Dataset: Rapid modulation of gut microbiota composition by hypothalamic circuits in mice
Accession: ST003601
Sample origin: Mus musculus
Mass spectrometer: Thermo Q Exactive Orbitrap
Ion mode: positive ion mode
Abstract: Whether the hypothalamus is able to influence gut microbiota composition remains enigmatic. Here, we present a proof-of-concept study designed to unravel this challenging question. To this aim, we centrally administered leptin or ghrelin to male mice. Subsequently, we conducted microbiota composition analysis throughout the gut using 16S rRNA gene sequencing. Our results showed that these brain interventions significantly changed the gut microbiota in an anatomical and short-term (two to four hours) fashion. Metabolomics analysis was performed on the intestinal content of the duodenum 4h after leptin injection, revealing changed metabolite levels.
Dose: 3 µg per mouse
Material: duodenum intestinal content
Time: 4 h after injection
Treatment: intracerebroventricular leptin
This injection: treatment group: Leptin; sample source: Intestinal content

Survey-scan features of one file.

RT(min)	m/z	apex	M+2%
5.50	170.117	3.7e5	-
5.50	240.196	3.0e5	-
5.50	83.080	2.5e5	-
5.50	81.046	2.0e5	-
5.50	229.154	1.3e5	-
5.50	342.239	1.3e5	-
5.50	358.270	1.2e5	-
5.50	125.107	5.6e4	-
5.50	195.149	4.2e4	-
5.50	226.180	4.1e4	-
5.50	92.572	3.5e4	-
5.50	224.128	3.4e4	-
5.50	380.279	3.4e4	-
5.50	118.088	2.7e4	-
5.56	72.081	5.7e5	-
5.56	154.123	2.3e5	-
5.56	533.358	1.9e5	-
5.56	188.128	1.4e5	-
5.56	159.124	1.2e5	-
5.56	384.274	9.7e4	-
5.56	137.107	9.5e4	-
5.56	111.092	4.8e4	-
5.56	470.260	3.8e4	-
5.61	245.186	1.5e6	-
5.61	480.277	9.5e5	-
5.61	356.279	4.6e5	-
5.61	358.295	4.5e5	-
5.61	194.118	3.0e5	-
5.61	366.264	2.8e5	-
5.61	444.332	2.6e5	-
5.61	462.266	1.2e5	-
5.61	92.002	1.2e5	-
5.61	476.306	9.2e4	-
5.61	162.103	8.5e4	-
5.61	392.254	8.1e4	-
5.61	663.334	6.0e4	-
5.61	214.180	5.9e4	-
5.61	97.040	4.0e4	-
5.61	156.102	3.7e4	-
5.61	126.021	3.5e4	-
5.61	117.066	3.4e4	-
5.61	210.149	2.9e4	-
5.66	146.124	1.3e6	-
5.66	148.122	9.6e5	-
5.66	150.091	6.8e5	-
5.66	498.288	6.7e5	-
5.66	146.070	5.7e5	-
5.66	146.110	5.5e5	-
5.66	146.166	3.0e5	-
5.66	146.108	3.0e5	-
5.66	146.127	2.6e5	-
5.66	60.081	2.6e5	-
5.66	146.163	2.5e5	-
5.66	536.325	2.3e5	-
5.66	533.367	1.6e5	-
5.66	133.330	7.7e4	-
5.66	228.159	5.7e4	-
5.66	130.123	4.5e4	-
5.66	333.122	4.2e4	-
5.66	60.080	4.2e4	-
5.66	81.065	3.8e4	-
5.66	326.305	2.6e4	-
5.72	146.071	2.0e5	-
5.72	515.352	1.6e5	-
5.72	139.112	1.3e5	-
5.72	537.353	5.0e4	-
5.72	123.092	3.2e4	-
5.77	102.128	1.5e6	-
5.77	342.264	1.1e6	-
5.77	258.206	8.9e5	-
5.77	277.158	3.6e5	-
5.77	190.050	3.0e5	-
5.77	593.333	2.0e5	-
5.77	86.096	2.0e5	-
5.77	442.316	1.2e5	-
5.77	550.339	4.1e4	-
5.77	354.264	3.8e4	-
5.83	492.186	3.6e5	-
5.83	279.170	2.0e5	-
5.83	410.105	1.9e5	-
5.83	523.338	7.8e4	-
5.83	800.615	5.0e4	-
5.83	145.097	4.7e4	-
5.83	489.212	4.5e4	-
5.88	548.336	3.2e5	-
5.88	496.272	3.2e5	-
5.88	438.321	3.0e5	-
5.88	382.258	2.4e5	-
5.88	251.069	2.1e5	-
5.88	264.159	1.4e5	-
5.88	330.264	9.5e4	-
5.88	132.826	7.0e4	-
5.88	478.261	6.8e4	-
5.88	644.400	3.5e4	-
5.88	260.124	3.4e4	-
5.88	206.117	3.2e4	-
5.94	416.301	1.4e5	-
5.94	169.061	3.6e4	-
5.94	536.265	3.0e4	-
5.99	529.294	8.3e5	-
